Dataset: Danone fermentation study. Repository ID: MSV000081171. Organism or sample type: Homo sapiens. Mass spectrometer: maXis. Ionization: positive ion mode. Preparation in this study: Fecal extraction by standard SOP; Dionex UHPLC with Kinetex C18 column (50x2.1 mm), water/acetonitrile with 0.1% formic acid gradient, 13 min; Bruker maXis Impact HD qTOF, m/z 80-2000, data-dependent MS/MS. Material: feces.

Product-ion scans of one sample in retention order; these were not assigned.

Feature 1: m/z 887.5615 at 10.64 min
Ion m/z	226.951	591.256	592.268	860.937	861.266	861.606	861.932	883.708	884.603	887.565
Relative intensity	999	689	313	316	798	565	313	310	350	943

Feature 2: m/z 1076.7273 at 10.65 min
Ion m/z	226.951	265.966	362.928	430.917	770.851	777.831	1048.235	1048.721	1053.223	1076.737
Relative intensity	568	101	153	276	129	86	212	116	145	999

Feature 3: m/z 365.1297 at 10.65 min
Ion m/z	90.977	151.094	158.964	161.016	162.999	199.092	226.951	230.988	363.242	363.300
Relative intensity	999	49	989	67	103	54	960	46	49	62

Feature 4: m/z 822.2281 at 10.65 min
Ion m/z	158.968	226.952	786.026	802.886	803.226	803.557	803.894	819.641	820.563	822.230
Relative intensity	67	215	105	469	704	335	122	67	223	999

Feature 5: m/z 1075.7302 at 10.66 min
Ion m/z	158.963	226.953	294.937	362.925	430.913	498.900	566.896	770.841	874.846	1075.734
Relative intensity	146	505	169	207	366	116	173	153	120	999

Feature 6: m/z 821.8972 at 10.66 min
Ion m/z	226.954	362.924	773.531	786.025	802.884	803.225	803.558	803.891	819.572	821.890
Relative intensity	168	130	63	70	373	391	221	209	85	999

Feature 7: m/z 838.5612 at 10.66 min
Ion m/z	158.963	226.951	362.931	430.910	498.903	566.888	634.875	702.864	820.555	838.563
Relative intensity	174	999	216	326	108	164	243	166	105	189

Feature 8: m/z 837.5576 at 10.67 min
Ion m/z	158.964	173.078	226.951	362.926	430.914	498.906	566.889	702.867	833.705	837.559
Relative intensity	173	94	999	216	155	109	177	169	71	215

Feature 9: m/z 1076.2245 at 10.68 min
Ion m/z	226.953	294.939	362.925	430.907	498.899	770.863	1053.224	1053.725	1074.272	1076.230
Relative intensity	277	55	70	59	53	65	80	48	48	999

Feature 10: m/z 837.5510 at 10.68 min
Ion m/z	158.964	226.951	362.924	430.913	498.897	550.432	566.886	567.900	702.852	837.557
Relative intensity	143	999	468	232	109	119	303	105	120	343

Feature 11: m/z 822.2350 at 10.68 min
Ion m/z	203.131	226.951	797.878	802.885	803.221	803.549	803.881	820.084	820.548	822.229
Relative intensity	60	202	65	393	343	338	137	77	76	999

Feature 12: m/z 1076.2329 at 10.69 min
Ion m/z	226.952	362.926	430.920	566.887	770.850	838.837	1048.222	1053.230	1073.737	1076.225
Relative intensity	303	55	90	44	85	39	40	58	47	999

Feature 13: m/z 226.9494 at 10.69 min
Ion m/z	83.086	90.976	91.983	144.101	158.963	159.965	184.200	226.949
Relative intensity	21	999	22	42	399	24	35	36

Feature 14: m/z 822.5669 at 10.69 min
Ion m/z	158.964	226.951	362.925	802.889	803.216	803.561	803.895	820.564	821.056	822.559
Relative intensity	266	266	201	551	665	413	219	144	289	999

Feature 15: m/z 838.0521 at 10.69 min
Ion m/z	158.963	226.950	362.927	430.909	498.902	566.886	634.875	702.866	706.637	838.055
Relative intensity	195	999	353	262	172	358	274	122	170	313

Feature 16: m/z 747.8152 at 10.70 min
Ion m/z	226.954	362.921	709.385	724.821	725.148	725.491	725.831	745.513	745.557	745.849
Relative intensity	417	260	245	556	825	999	378	408	281	228

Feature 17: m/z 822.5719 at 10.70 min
Ion m/z	158.963	226.949	362.922	802.879	803.220	803.552	803.887	820.239	820.564	822.565
Relative intensity	113	156	142	302	506	323	145	136	179	999

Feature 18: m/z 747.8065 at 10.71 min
Ion m/z	226.951	724.814	725.147	725.489	725.824	726.155	744.490	744.832	745.161	745.592
Relative intensity	500	438	999	902	854	451	280	248	313	222

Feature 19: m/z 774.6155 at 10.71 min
Ion m/z	158.966	226.951	227.951	294.937	362.928	430.912	498.898	566.878	706.625	707.639
Relative intensity	149	999	108	156	124	123	88	131	590	153

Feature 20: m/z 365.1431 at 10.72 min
Ion m/z	90.976	101.073	158.963	159.970	163.001	226.950	227.948	243.097	324.988	363.247
Relative intensity	753	26	794	26	32	999	37	63	26	47

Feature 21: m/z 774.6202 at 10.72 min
Ion m/z	158.964	226.950	227.953	362.924	430.914	498.905	499.916	634.880	706.633	707.638
Relative intensity	242	999	175	362	355	107	120	104	819	315

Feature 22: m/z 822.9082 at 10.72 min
Ion m/z	226.950	802.887	803.221	803.554	803.892	804.245	806.884	820.557	821.051	822.901
Relative intensity	339	932	448	530	204	166	171	269	299	999

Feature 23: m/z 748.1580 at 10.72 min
Ion m/z	226.951	724.812	725.145	725.492	725.830	726.141	744.506	744.839	745.589	746.574
Relative intensity	627	720	779	999	878	565	440	295	444	258

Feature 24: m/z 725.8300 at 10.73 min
Ion m/z	685.436	686.444	706.157	706.488	706.816	723.169	723.502	723.825	724.160	725.830
Relative intensity	362	148	100	76	71	45	80	61	38	999

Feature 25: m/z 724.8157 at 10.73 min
Ion m/z	226.956	685.431	686.440	687.452	706.168	706.487	706.819	722.489	723.164	724.816
Relative intensity	94	670	209	64	65	62	76	51	61	999

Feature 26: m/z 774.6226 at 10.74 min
Ion m/z	158.963	226.951	362.926	430.914	498.898	566.891	706.632	707.637	708.637	725.846
Relative intensity	337	999	278	265	180	160	679	584	243	125

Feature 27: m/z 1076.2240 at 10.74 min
Ion m/z	158.963	226.950	311.017	362.917	430.915	770.861	906.834	1052.729	1053.219	1076.228
Relative intensity	35	156	37	55	105	45	46	46	37	999

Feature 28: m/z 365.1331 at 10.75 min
Ion m/z	90.977	158.964	159.969	161.021	162.998	226.876	226.950	228.998	243.099	365.136
Relative intensity	148	160	7	7	9	7	206	7	16	999

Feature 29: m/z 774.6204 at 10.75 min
Ion m/z	90.976	158.962	226.950	227.952	362.928	430.920	566.884	706.633	707.643	708.640
Relative intensity	102	291	847	102	131	166	184	999	564	185

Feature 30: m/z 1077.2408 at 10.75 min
Ion m/z	226.950	362.926	430.916	566.884	634.882	702.863	770.859	1053.227	1075.729	1077.243
Relative intensity	220	100	85	67	51	74	63	98	999	651
